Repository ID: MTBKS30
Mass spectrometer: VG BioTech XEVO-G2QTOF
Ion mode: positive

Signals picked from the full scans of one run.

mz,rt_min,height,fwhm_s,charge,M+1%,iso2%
833.269,3.26,8.5e2,1,-,-,-
859.235,3.26,8.2e2,2,-,-,-
1033.336,3.26,6.7e2,1,-,-,-
205.087,3.26,1.1e3,2,-,-,-
565.214,3.26,9.4e2,2,-,-,-
449.216,3.26,7.8e2,2,-,-,-
843.274,3.26,6.9e2,2,1,37,18
535.203,3.27,2.0e3,2,-,-,-
180.102,3.27,1.2e3,2,-,-,-
277.092,3.27,9.6e2,3,-,-,-
85.028,3.27,8.1e2,3,-,-,-
937.359,3.27,5.9e2,2,-,-,-
145.050,3.27,1.9e3,3,-,-,-
241.071,3.27,1.8e3,3,-,-,-
133.049,3.27,1.7e3,3,-,-,-
247.081,3.27,1.5e3,2,-,-,-
229.071,3.27,1.2e3,3,-,-,-
457.154,3.27,1.1e3,2,1,32,-
1234.424,3.27,6.3e2,2,1,50,-
456.071,3.27,1.9e3,5,-,-,-
163.060,3.27,1.7e3,3,-,-,-
115.039,3.27,1.2e3,3,-,-,-
211.061,3.27,1.0e3,2,-,-,-
223.060,3.27,9.6e2,3,-,-,-
253.108,3.27,9.5e2,3,-,-,-
757.230,3.27,9.3e2,1,-,-,-
217.070,3.27,6.7e2,1,-,-,-
264.122,3.27,6.5e2,1,-,-,-
589.195,3.27,1.3e3,3,1,34,-
832.275,3.27,1.3e3,2,2,74,-
271.117,3.27,7.8e2,3,-,-,-
422.135,3.27,7.1e2,5,-,-,-
697.256,3.27,2.1e3,2,1,35,-
127.039,3.27,1.7e3,4,1,9,-
858.223,3.27,1.5e3,3,1,45,15
805.310,3.28,1.6e3,3,-,-,-
174.076,3.28,1.2e3,2,-,-,-
1033.353,3.28,7.8e2,2,-,-,-
443.118,3.28,1.2e3,2,-,-,-
631.699,3.28,1.1e3,3,-,-,-
91.054,3.28,6.0e2,3,-,-,-
487.190,3.28,6.4e2,2,-,-,-
457.078,3.29,9.1e2,3,1,34,-
147.117,3.29,6.8e2,3,-,-,-
205.084,3.29,9.2e2,1,-,-,-
626.305,3.29,8.1e2,1,-,-,-
425.137,3.29,6.9e2,2,-,-,-
140.070,3.30,9.8e2,3,-,-,-
1040.401,3.30,9.5e2,2,-,-,-
365.134,3.30,7.7e2,2,1,27,-
85.030,3.30,6.5e2,1,-,-,-
449.225,3.30,6.4e2,2,-,-,-
206.081,3.30,1.2e3,2,-,-,-
302.123,3.30,1.6e3,2,-,-,-
1028.451,3.30,1.2e3,2,1,65,-
1040.426,3.30,1.0e3,1,1,50,105
443.112,3.31,6.7e2,1,-,-,-
442.125,3.31,7.7e2,1,1,27,-
609.290,3.31,1.2e3,1,-,-,-
1040.410,3.31,8.7e2,1,1,58,-
182.081,3.32,2.0e3,3,-,-,-
1042.449,3.32,6.0e2,1,1,54,-
227.128,3.32,1.4e3,4,-,-,-
620.252,3.32,1.2e3,1,-,-,-
623.273,3.32,5.8e2,1,-,-,-
273.180,3.32,1.4e3,2,-,-,-
639.265,3.32,8.7e2,1,-,-,-
140.072,3.32,7.0e2,1,-,-,-
209.117,3.32,1.1e3,4,-,-,-
627.305,3.32,8.2e2,2,1,31,-
207.064,3.33,1.2e3,2,1,12,-
359.163,3.33,6.3e2,1,-,-,-
620.258,3.33,9.2e2,2,1,51,-
609.289,3.33,9.2e2,1,1,56,-
261.089,3.33,6.5e2,1,-,-,-
642.298,3.33,6.5e2,2,-,-,-
373.068,3.34,1.1e3,3,-,-,-
481.180,3.35,1.5e3,3,-,-,-
420.183,3.35,6.1e2,2,-,-,-
178.057,3.35,1.1e3,2,-,-,-
343.173,3.35,8.3e2,1,-,-,-
420.195,3.35,7.0e2,1,-,-,-
481.186,3.35,1.3e3,1,-,-,-
261.085,3.35,6.5e2,3,-,-,-
638.252,3.35,5.8e2,1,-,-,-
289.081,3.36,1.0e3,5,-,-,-
441.115,3.36,9.7e2,2,-,-,-
137.059,3.36,1.1e3,2,-,-,-
308.098,3.36,7.4e2,2,-,-,-
171.138,3.36,6.6e2,3,-,-,-
422.238,3.36,1.4e3,2,1,25,-
427.167,3.36,9.2e2,1,-,-,-
308.095,3.36,6.6e2,4,-,-,-
178.085,3.36,5.7e2,3,-,-,-
389.158,3.36,8.2e2,2,-,-,-
416.138,3.37,6.2e2,1,-,-,-
1000.443,3.37,6.3e2,2,-,-,-
133.101,3.37,1.4e3,3,-,-,-
422.193,3.37,9.2e2,1,-,-,-
365.132,3.37,8.3e2,3,-,-,-
1026.428,3.38,6.8e2,1,-,-,-
174.135,3.38,7.1e2,3,-,-,-
434.280,3.38,6.3e2,1,-,-,-
519.246,3.38,9.7e2,2,-,-,-
198.119,3.38,7.1e2,3,-,-,-
422.201,3.38,1.7e3,2,-,-,-
627.290,3.38,9.5e2,2,-,-,-
1012.495,3.38,8.4e2,2,1,56,27
481.187,3.39,7.0e2,2,-,-,-
978.371,3.39,8.0e2,1,1,40,-
427.173,3.39,1.6e3,3,-,-,-
627.280,3.39,7.3e2,1,-,-,-
393.057,3.39,6.4e2,3,-,-,-
151.112,3.40,1.4e3,3,-,-,-
171.102,3.40,6.4e2,3,-,-,-
371.206,3.40,6.2e2,2,-,-,-
210.156,3.40,2.0e3,3,1,15,-
167.143,3.40,2.0e3,3,-,-,-
355.109,3.40,8.6e2,0,-,-,-
609.273,3.40,5.8e2,0,-,-,-
353.086,3.41,7.0e2,2,-,-,-
179.034,3.41,1.2e3,3,1,12,-
355.097,3.41,6.5e2,1,-,-,-
158.961,3.42,1.3e3,10,-,-,-
355.104,3.42,9.5e2,1,-,-,-
371.210,3.42,6.1e2,2,1,33,-
626.292,3.42,1.1e3,1,-,-,-
626.303,3.43,6.2e2,1,-,-,-
207.066,3.43,7.1e2,3,-,-,-
438.195,3.43,7.7e2,2,-,-,-
588.264,3.44,1.4e3,2,-,-,-
151.075,3.44,1.4e3,3,-,-,-
147.044,3.44,1.2e3,3,-,-,-
240.159,3.44,1.0e3,4,-,-,-
622.269,3.44,8.2e2,3,-,-,-
528.280,3.44,6.0e2,2,-,-,-
195.065,3.45,1.1e3,2,-,-,-
643.297,3.45,7.8e2,2,-,-,-
589.268,3.45,6.4e2,1,-,-,-
123.083,3.45,6.0e2,1,-,-,-
430.235,3.45,1.3e3,1,-,-,-
430.229,3.46,1.5e3,3,1,33,-
607.265,3.46,8.4e2,1,-,-,-
113.060,3.46,1.4e3,3,-,-,-
219.174,3.46,8.9e2,2,-,-,-
791.206,3.46,7.7e2,3,-,-,-
226.152,3.46,7.5e2,3,-,-,-
162.135,3.46,5.7e2,2,-,-,-
451.159,3.46,1.9e3,3,1,22,-
201.164,3.46,8.4e2,3,-,-,-
179.143,3.47,1.6e3,3,1,17,-
147.117,3.47,1.3e3,3,-,-,-
123.080,3.47,1.2e3,3,-,-,-
427.162,3.47,1.2e3,1,-,-,-
151.148,3.47,9.1e2,3,-,-,-
95.086,3.47,1.4e3,2,-,-,-
441.126,3.47,6.0e2,1,-,-,-
441.121,3.47,8.2e2,3,-,-,-
773.403,3.47,7.5e2,0,1,28,-
409.179,3.47,5.8e2,1,-,-,-
329.106,3.47,1.1e3,3,-,-,-
210.113,3.47,9.0e2,2,-,-,-
826.311,3.47,6.3e2,1,1,51,-
426.162,3.48,1.0e3,3,-,-,-
440.117,3.48,8.9e2,2,-,-,-
165.091,3.48,6.4e2,3,-,-,-
508.182,3.48,1.6e3,3,-,-,-
150.099,3.48,7.3e2,2,-,-,-
165.127,3.48,1.6e3,3,1,13,-
119.085,3.48,1.2e3,3,-,-,-
240.161,3.48,7.6e2,2,-,-,-
427.167,3.48,8.9e2,3,-,-,-
389.212,3.49,8.4e2,2,-,-,-
421.148,3.49,7.5e2,2,1,23,26
489.284,3.49,1.5e3,1,-,-,-
499.187,3.49,7.0e2,1,-,-,-
489.290,3.50,1.4e3,1,-,-,-
499.196,3.50,8.5e2,2,-,-,-
606.279,3.51,7.4e2,1,-,-,-
209.155,3.51,1.4e3,1,-,-,-
227.167,3.51,6.2e2,1,-,-,-
489.285,3.51,1.2e3,1,1,30,-
233.085,3.52,9.7e2,3,-,-,-
137.096,3.52,8.9e2,4,-,-,-
339.108,3.52,6.4e2,1,-,-,-
520.183,3.52,1.4e3,3,-,-,-
422.109,3.52,1.2e3,2,-,-,-
477.199,3.52,7.9e2,1,-,-,-
624.281,3.52,6.0e2,2,-,-,-
198.121,3.52,1.4e3,3,-,-,-
209.153,3.52,8.8e2,2,-,-,-
208.145,3.53,9.5e2,1,-,-,-
477.190,3.53,1.0e3,1,-,-,-
609.302,3.53,6.2e2,2,-,-,-
387.196,3.54,5.9e2,1,-,-,-
606.280,3.54,5.9e2,1,-,-,-
506.203,3.55,2.1e3,3,1,19,-
629.303,3.55,6.0e2,1,1,24,-
173.133,3.55,9.0e2,4,-,-,-
201.164,3.55,6.4e2,2,-,-,-
628.305,3.55,2.1e3,1,-,-,-
191.143,3.55,1.7e3,3,-,-,-
624.287,3.56,1.3e3,3,1,48,-
750.323,3.56,7.9e2,1,-,-,-
1072.441,3.56,6.9e2,0,-,-,-
175.148,3.56,1.5e3,3,1,16,-
400.219,3.56,7.0e2,1,1,22,-
609.280,3.56,6.5e2,2,-,-,-
133.101,3.56,8.6e2,3,-,-,-
421.146,3.57,9.5e2,3,-,-,-
293.103,3.57,6.4e2,1,-,-,-
464.178,3.57,1.4e3,3,1,34,-
375.165,3.57,7.8e2,1,-,-,-
400.216,3.57,6.6e2,1,-,-,-
1072.431,3.57,7.3e2,2,1,37,48
189.128,3.57,7.1e2,4,-,-,-
145.049,3.58,7.6e2,4,-,-,-
241.070,3.58,6.8e2,3,-,-,-
469.132,3.58,9.3e2,1,-,-,-
400.222,3.58,7.9e2,2,-,-,-
501.068,3.58,6.7e2,1,-,-,-
681.297,3.58,1.1e3,1,-,-,-
127.039,3.58,8.8e2,2,-,-,-
375.167,3.59,8.2e2,2,-,-,-
307.130,3.59,7.7e2,1,-,-,-
259.082,3.59,1.1e3,2,-,-,-
97.028,3.59,8.9e2,2,-,-,-
163.059,3.59,8.1e2,1,-,-,-
225.146,3.59,6.9e2,2,-,-,-
457.155,3.59,5.9e2,1,-,-,-
115.039,3.59,8.5e2,2,-,-,-
487.106,3.59,7.9e2,1,-,-,-
486.109,3.59,1.4e3,3,-,-,-
121.028,3.59,6.6e2,3,-,-,-
493.210,3.60,7.3e2,2,-,-,-
464.188,3.60,6.5e2,1,-,-,-
205.086,3.60,1.9e3,3,1,13,-
640.280,3.60,1.4e3,4,-,-,-
265.108,3.60,2.0e3,3,-,-,-
383.148,3.60,7.4e2,2,-,-,-
330.112,3.61,6.5e2,2,-,-,-
681.293,3.61,6.4e2,1,-,-,-
339.107,3.61,6.3e2,1,-,-,-
402.165,3.61,1.1e3,2,-,-,-
409.125,3.61,1.0e3,3,1,22,-
237.188,3.61,6.3e2,1,-,-,-
520.183,3.61,1.6e3,2,1,37,8
235.096,3.61,6.9e2,2,-,-,-
155.108,3.62,6.7e2,3,-,-,-
339.104,3.62,9.9e2,1,-,-,-
237.184,3.62,6.9e2,1,-,-,-
642.292,3.62,8.0e2,1,-,-,-
155.106,3.62,7.7e2,6,-,-,-
255.196,3.62,8.6e2,2,-,-,-
622.275,3.63,6.3e2,4,1,34,-
191.143,3.63,1.4e3,4,-,-,-
225.150,3.63,8.4e2,4,-,-,-
399.237,3.63,6.6e2,2,-,-,-
339.109,3.63,1.1e3,3,-,-,-
772.376,3.64,5.9e2,3,-,-,-
201.164,3.64,1.7e3,3,-,-,-
377.119,3.64,7.0e2,3,-,-,-
195.065,3.64,6.5e2,3,-,-,-
133.101,3.64,8.3e2,3,-,-,-
236.186,3.64,7.7e2,1,-,-,-
506.205,3.64,2.0e3,3,1,37,-
772.361,3.64,1.3e3,3,1,40,-
175.148,3.64,1.0e3,4,-,-,-
223.133,3.64,6.4e2,3,-,-,-
219.175,3.64,1.7e3,3,1,16,-
163.112,3.64,6.1e2,3,-,-,-
317.029,3.67,1.4e3,2,-,-,-
506.190,3.67,8.3e2,2,-,-,-
181.085,3.67,9.1e2,3,-,-,-
502.191,3.67,7.0e2,3,-,-,-
373.071,3.68,7.1e2,3,-,-,-
369.119,3.68,6.7e2,3,-,-,-
387.203,3.68,6.1e2,5,-,-,-
706.270,3.68,5.9e2,3,-,-,-
391.078,3.68,7.8e2,3,-,-,-
501.187,3.68,2.0e3,6,-,-,-
734.325,3.68,9.0e2,2,-,-,-
183.137,3.68,5.8e2,3,-,-,-
381.129,3.69,6.6e2,2,-,-,-
293.102,3.69,6.3e2,2,-,-,-
201.161,3.69,6.6e2,1,-,-,-
626.291,3.69,6.5e2,1,-,-,-
462.234,3.70,1.1e3,2,-,-,-
387.198,3.70,6.9e2,1,-,-,-
470.089,3.71,6.4e2,3,-,-,-
181.121,3.71,6.2e2,4,-,-,-
537.210,3.72,7.8e2,1,-,-,-
624.287,3.72,9.5e2,2,-,-,-
191.146,3.72,7.5e2,1,-,-,-
295.106,3.73,8.4e2,2,-,-,-
625.381,3.73,5.7e2,1,-,-,-
519.194,3.73,1.2e3,1,-,-,-
537.213,3.73,7.2e2,1,1,36,-
462.227,3.73,6.0e2,1,1,49,-
389.217,3.73,6.6e2,2,-,-,-
185.081,3.73,6.0e2,2,-,-,-
768.328,3.73,6.5e2,1,-,-,-
519.201,3.74,7.6e2,1,-,-,-
456.148,3.74,5.7e2,1,-,-,-
387.201,3.74,1.0e3,3,1,23,-
220.154,3.75,6.2e2,2,-,-,-
414.163,3.75,8.7e2,1,2,36,-
435.148,3.75,1.7e3,5,-,-,-
611.255,3.75,7.4e2,1,-,-,-
414.226,3.75,6.6e2,1,-,-,-
933.265,3.76,1.9e3,3,-,-,-
657.328,3.76,7.2e2,1,-,-,-
549.253,3.76,1.9e3,2,1,28,11
417.166,3.76,1.6e3,1,-,-,-
1236.465,3.76,8.3e2,1,1,73,-
422.149,3.76,6.6e2,2,-,-,-
603.775,3.76,6.1e2,1,-,-,-
620.245,3.76,1.7e3,4,-,-,-
1013.927,3.76,1.3e3,3,1,40,-
800.358,3.76,8.0e2,2,-,-,-
815.823,3.76,7.6e2,3,-,-,-
1210.508,3.76,6.3e2,1,-,-,-
109.028,3.76,6.5e2,3,-,-,-
816.835,3.77,1.8e3,3,2,71,-
264.149,3.77,7.8e2,2,-,-,-
611.261,3.77,7.4e2,2,-,-,-
217.071,3.77,1.2e3,4,-,-,-
922.409,3.77,6.6e2,1,1,38,-
297.106,3.77,6.4e2,3,-,-,-
289.165,3.77,1.4e3,3,-,-,-
1012.919,3.77,7.1e2,1,-,-,-
1013.908,3.77,6.4e2,1,-,-,-
366.138,3.77,6.2e2,2,-,-,-
816.848,3.77,1.1e3,1,1,40,-
816.822,3.77,9.4e2,1,-,-,-
818.334,3.77,6.5e2,2,-,-,-
245.138,3.77,1.7e3,3,1,17,-
842.290,3.77,1.6e3,3,-,-,-
391.123,3.77,1.5e3,2,-,-,-
659.266,3.77,1.3e3,1,-,-,-
417.156,3.77,1.3e3,1,-,-,-
806.398,3.77,1.0e3,2,-,-,-
808.855,3.77,8.8e2,3,-,-,-
139.075,3.77,6.6e2,3,-,-,-
199.060,3.77,6.3e2,3,-,-,-
921.414,3.77,2.0e3,1,-,-,-
253.143,3.77,1.6e3,3,1,17,-
821.324,3.77,8.6e2,2,-,-,-
325.112,3.78,1.4e3,2,-,-,-
266.092,3.78,1.1e3,1,-,-,-
690.290,3.78,2.0e3,3,-,-,-
1012.928,3.78,1.2e3,1,-,-,-
491.214,3.78,9.8e2,3,-,-,-
815.834,3.78,8.8e2,1,-,-,-
827.351,3.78,7.7e2,1,-,-,-
1236.456,3.78,6.3e2,3,1,91,-
387.196,3.78,6.2e2,1,-,-,-
277.092,3.78,2.1e3,3,-,-,-
85.028,3.78,1.7e3,4,-,-,-
827.331,3.78,1.2e3,3,-,-,-
603.266,3.78,1.1e3,3,1,50,-
215.128,3.78,1.1e3,4,-,-,-
193.049,3.78,1.1e3,3,-,-,-
157.049,3.78,1.1e3,3,-,-,-
1014.431,3.78,9.8e2,1,2,62,-
235.133,3.78,9.5e2,3,-,-,-
225.150,3.78,8.2e2,1,-,-,-
169.050,3.78,6.9e2,3,-,-,-
528.235,3.78,1.5e3,3,-,-,-
559.188,3.78,1.1e3,1,-,-,-
211.133,3.78,9.5e2,3,-,-,-
73.028,3.78,7.7e2,2,-,-,-
1211.515,3.78,7.6e2,3,-,-,-
264.152,3.78,1.1e3,3,-,-,-
657.332,3.78,7.9e2,1,1,29,-
620.743,3.78,7.6e2,3,2,94,-
843.300,3.78,7.3e2,2,-,-,-
1211.535,3.78,6.0e2,1,-,-,-
501.098,3.78,5.9e2,1,-,-,-
458.158,3.78,5.8e2,1,-,-,-
270.096,3.78,5.7e2,2,-,-,-
659.277,3.79,2.1e3,2,1,32,-
396.194,3.79,1.6e3,3,-,-,-
808.847,3.79,9.7e2,1,2,50,-
1236.475,3.79,9.0e2,1,-,-,-
1013.424,3.79,1.4e3,3,-,-,-
1211.019,3.79,8.7e2,3,-,-,-
155.106,3.79,8.4e2,3,-,-,-
209.118,3.79,7.8e2,1,-,-,-
147.044,3.79,9.5e2,3,-,-,-
817.837,3.79,9.1e2,2,1,49,-
503.089,3.79,6.2e2,4,-,-,-
921.422,3.79,1.7e3,1,-,-,-
619.746,3.79,1.6e3,4,1,43,-
417.169,3.79,1.6e3,1,-,-,-
808.350,3.79,1.5e3,3,-,-,-
843.283,3.79,8.2e2,3,-,-,-
227.127,3.79,7.2e2,4,1,19,-
791.389,3.79,5.7e2,2,-,-,-
502.291,3.80,1.1e3,3,1,42,-
